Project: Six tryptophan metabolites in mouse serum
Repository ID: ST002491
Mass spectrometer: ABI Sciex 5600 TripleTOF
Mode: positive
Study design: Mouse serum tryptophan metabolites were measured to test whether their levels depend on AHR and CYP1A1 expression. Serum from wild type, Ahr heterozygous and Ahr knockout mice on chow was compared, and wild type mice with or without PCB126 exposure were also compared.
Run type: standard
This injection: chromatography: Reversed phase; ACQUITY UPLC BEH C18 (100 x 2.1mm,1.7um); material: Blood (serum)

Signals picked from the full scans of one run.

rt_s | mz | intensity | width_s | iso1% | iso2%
448 | 157.083 | 1.1e2 | 26 | - | -
448 | 384.252 | 1.1e2 | 28 | - | -
448 | 241.252 | 1.1e2 | 39 | - | -
448 | 171.994 | 8.9e1 | 26 | - | -
448 | 262.858 | 6.0e1 | 16 | - | -
448 | 233.075 | 5.7e1 | 26 | - | -
448 | 169.086 | 5.3e1 | 16 | - | -
448 | 227.129 | 5.1e1 | 26 | - | -
448 | 181.926 | 4.8e1 | 41 | - | -
453 | 285.129 | 1.5e2 | 18 | - | -
453 | 349.182 | 7.1e1 | 39 | - | -
453 | 199.167 | 3.2e1 | 18 | - | -
456 | 163.133 | 1.0e2 | 18 | - | -
456 | 204.097 | 9.4e1 | 21 | - | -
456 | 125.986 | 7.4e1 | 161 | - | -
456 | 313.906 | 5.2e1 | 18 | - | -
459 | 186.956 | 3.5e2 | 44 | - | -
459 | 145.929 | 2.3e2 | 23 | - | -
459 | 209.114 | 1.9e2 | 8 | - | -
459 | 313.142 | 1.9e2 | 16 | - | -
459 | 341.092 | 1.6e2 | 52 | - | -
459 | 436.338 | 1.2e2 | 21 | - | -
459 | 142.962 | 1.0e2 | 31 | - | -
459 | 167.106 | 7.4e1 | 36 | - | -
459 | 52.006 | 4.5e1 | 44 | - | -
461 | 209.944 | 8.9e1 | 23 | - | -
461 | 327.074 | 7.0e1 | 23 | - | -
464 | 303.884 | 1.3e2 | 70 | - | -
464 | 253.909 | 1.0e2 | 75 | - | -
464 | 145.953 | 9.6e1 | 21 | - | -
464 | 178.122 | 8.3e1 | 31 | - | -
464 | 123.054 | 4.9e1 | 21 | - | -
466 | 218.211 | 5.0e2 | 8 | - | -
466 | 236.167 | 2.5e2 | 52 | - | -
466 | 156.043 | 1.8e2 | 21 | - | -
466 | 361.234 | 1.7e2 | 23 | - | -
466 | 301.138 | 1.5e2 | 23 | - | -
466 | 195.100 | 1.3e2 | 36 | - | -
466 | 279.155 | 1.3e2 | 26 | - | -
466 | 81.937 | 1.1e2 | 186 | - | -
